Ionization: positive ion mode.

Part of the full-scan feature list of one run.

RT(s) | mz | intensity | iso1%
1065 | 576.549 | 4.9e1 | -
1065 | 567.559 | 4.6e1 | -
1066 | 650.646 | 5.9e1 | -
1066 | 607.587 | 5.7e1 | -
1066 | 602.555 | 4.4e1 | -
1066 | 568.580 | 5.4e1 | -
1066 | 590.557 | 5.0e1 | -
1066 | 536.517 | 4.6e1 | -
1067 | 595.592 | 5.0e1 | -
1067 | 660.639 | 5.3e1 | -
1068 | 490.818 | 8.5e2 | -
1068 | 453.789 | 6.3e2 | -
1068 | 494.816 | 3.5e2 | -
1068 | 488.822 | 1.8e2 | -
1068 | 486.824 | 1.7e2 | -
1069 | 149.957 | 3.7e2 | -
1069 | 303.887 | 1.8e2 | -
1069 | 102.510 | 8.5e1 | -
1069 | 310.889 | 7.5e1 | -
1069 | 138.981 | 6.0e1 | -
1069 | 103.509 | 4.6e1 | -
1070 | 243.891 | 1.9e2 | -
1070 | 270.893 | 1.0e2 | -
1070 | 245.881 | 8.7e1 | -
1071 | 128.954 | 1.3e2 | -
1071 | 282.916 | 9.9e1 | -
1071 | 165.988 | 8.6e1 | -
1071 | 358.819 | 4.6e1 | -
1073 | 241.888 | 4.8e2 | 25
1073 | 213.894 | 7.9e1 | 24
1073 | 172.960 | 1.1e2 | -
1073 | 174.958 | 4.9e1 | -
1074 | 131.934 | 1.0e2 | -
1075 | 112.960 | 4.4e1 | -
1075 | 158.964 | 3.3e2 | -
1076 | 128.955 | 1.6e2 | -
1076 | 142.970 | 6.6e1 | -
1076 | 110.021 | 2.2e2 | -
1077 | 154.994 | 2.0e2 | -
1077 | 201.009 | 9.0e1 | -
1077 | 275.894 | 5.5e1 | -
1077 | 169.981 | 5.1e1 | -
1077 | 453.785 | 5.3e1 | -
1077 | 275.888 | 4.8e1 | -
1078 | 201.012 | 9.6e1 | -
1078 | 159.972 | 7.4e1 | -
1079 | 182.988 | 2.3e2 | 16
1079 | 154.997 | 2.1e2 | -
1079 | 114.970 | 5.5e1 | -
1079 | 130.970 | 2.0e2 | -
1079 | 147.971 | 6.6e1 | -
1080 | 111.979 | 1.1e2 | -
1080 | 304.898 | 4.5e1 | -
1080 | 259.894 | 6.1e1 | -
1080 | 453.790 | 5.5e1 | -
1081 | 142.967 | 8.1e1 | -
1081 | 408.791 | 8.1e1 | -
1082 | 141.958 | 7.1e2 | -
1082 | 113.963 | 6.2e2 | -
1083 | 258.891 | 1.7e2 | -
1083 | 111.974 | 8.8e1 | -
1083 | 114.970 | 6.5e1 | -
1083 | 186.963 | 7.4e1 | -
1084 | 139.969 | 8.8e1 | -
1084 | 287.892 | 1.2e2 | -
1084 | 363.795 | 6.6e1 | -
1085 | 287.896 | 1.2e2 | -
1086 | 246.867 | 1.8e2 | -
1093 | 186.964 | 5.1e1 | -
1096 | 139.966 | 6.2e1 | -
1099 | 182.988 | 6.1e1 | -
1101 | 142.964 | 5.5e1 | -
1110 | 158.965 | 8.2e1 | -
1111 | 142.967 | 4.7e1 | -
1118 | 118.947 | 5.2e1 | -
1138 | 158.964 | 4.9e1 | -
1143 | 158.968 | 4.8e1 | -
1144 | 113.965 | 5.3e1 | -
1151 | 158.968 | 4.5e1 | -
1161 | 158.965 | 4.5e1 | -
